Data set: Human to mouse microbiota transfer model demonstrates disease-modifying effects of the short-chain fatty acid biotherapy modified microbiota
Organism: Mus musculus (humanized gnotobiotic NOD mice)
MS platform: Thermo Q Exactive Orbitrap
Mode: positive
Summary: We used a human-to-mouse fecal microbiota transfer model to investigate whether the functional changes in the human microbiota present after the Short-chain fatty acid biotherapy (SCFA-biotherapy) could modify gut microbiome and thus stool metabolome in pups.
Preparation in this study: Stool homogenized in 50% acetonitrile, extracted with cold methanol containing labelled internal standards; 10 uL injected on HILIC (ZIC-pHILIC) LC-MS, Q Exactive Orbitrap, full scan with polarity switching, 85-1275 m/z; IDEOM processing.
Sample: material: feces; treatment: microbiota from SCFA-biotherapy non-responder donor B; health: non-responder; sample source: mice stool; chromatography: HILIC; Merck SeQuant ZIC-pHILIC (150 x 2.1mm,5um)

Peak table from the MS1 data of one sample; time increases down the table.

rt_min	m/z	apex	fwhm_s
7.64	414.1769	1.3e6	6
7.64	510.3283	1.3e6	10
7.64	428.1907	1.2e6	11
7.64	339.1918	1.2e6	6
7.64	251.1392	1.2e6	13
7.64	379.1868	1.2e6	6
7.64	330.1359	1.2e6	10
7.64	292.1542	1.1e6	4
7.64	451.2101	1.1e6	5
7.64	331.1300	1.1e6	5
7.66	295.1654	4.4e6	14
7.66	255.1341	4.2e6	26
7.66	273.1816	4.2e6	7
7.66	327.1546	4.0e6	11
7.66	254.1390	3.7e6	23
7.66	210.1132	3.4e6	13
7.66	264.1233	3.3e6	17
7.66	334.2383	3.1e6	5
7.66	379.1508	2.9e6	7
7.66	224.1287	2.9e6	7
7.66	278.1382	2.7e6	7
7.66	199.1084	2.5e6	18
7.66	310.0917	2.5e6	5
7.66	317.1137	2.5e6	11
7.66	435.2245	2.4e6	7
7.66	250.1441	2.2e6	11
7.66	277.1186	2.1e6	10
7.66	238.1554	2.1e6	8
7.66	304.1880	1.9e6	8
7.66	373.1754	1.9e6	8
7.66	425.1933	1.9e6	7
7.66	307.1662	1.8e6	11
7.66	309.1809	1.8e6	14
7.66	301.1189	1.8e6	7
7.66	396.1291	1.7e6	47
7.66	287.1396	1.7e6	5
7.66	432.3326	1.6e6	5
7.66	273.1223	1.6e6	9
7.66	479.2110	1.4e6	11
7.66	300.1930	1.4e6	6
7.66	352.2241	1.2e6	12
7.66	244.1548	1.1e6	7
7.67	549.2937	4.4e6	6
7.67	174.1131	4.2e6	9
7.67	220.0977	2.6e6	13
7.67	369.1677	2.5e6	6
7.67	329.1143	2.2e6	8
7.67	235.1082	2.2e6	13
7.67	333.1453	2.1e6	9
7.67	248.1035	1.9e6	14
7.67	313.1193	1.9e6	9
7.67	347.1612	1.8e6	6
7.67	236.1286	1.6e6	9
7.67	385.1612	1.6e6	17
7.67	192.1024	1.5e6	4
7.67	182.1182	1.5e6	5
7.67	336.2295	1.4e6	6
7.67	450.2246	1.2e6	8
7.67	411.1786	1.2e6	27
7.67	378.2006	1.2e6	6
7.69	193.1230	4.1e6	6
7.69	186.1133	3.1e6	34
7.69	377.1919	2.3e6	12
7.69	395.0977	2.0e6	12
7.69	350.1731	1.8e6	11
7.69	327.1921	1.5e6	14
7.69	319.2021	1.3e6	12
7.69	306.0977	1.3e6	65
7.69	438.1761	1.2e6	15
7.71	235.1698	4.8e6	6
7.71	246.1706	4.6e6	10
7.71	258.1338	4.5e6	13
7.71	276.1081	3.0e6	8
7.71	271.1908	3.0e6	5
7.71	118.0865	2.8e6	9
7.71	295.0796	2.5e6	13
7.71	263.1032	2.4e6	6
7.71	142.0979	2.4e6	10
7.71	364.2235	2.2e6	11
7.71	307.1289	2.0e6	21
7.71	318.3008	1.4e6	14
7.71	298.1778	1.3e6	12
7.71	220.1086	1.3e6	10
7.72	269.0660	5.2e6	6
7.72	238.1192	3.9e6	11
7.72	658.1980	3.6e6	26
7.72	216.1236	3.5e6	23
7.72	226.1191	3.0e6	21
7.72	223.1697	3.0e6	10
7.72	156.0660	2.9e6	6
7.72	415.1278	2.9e6	10
7.72	283.1081	2.7e6	10
7.72	230.1394	2.6e6	22
7.72	332.1704	2.3e6	68
7.72	200.1290	1.5e6	16
7.72	213.0768	1.1e6	19
7.74	308.1728	3.8e6	9
7.74	284.1263	3.8e6	13
7.74	255.0869	3.2e6	24
7.74	278.1129	2.2e6	8
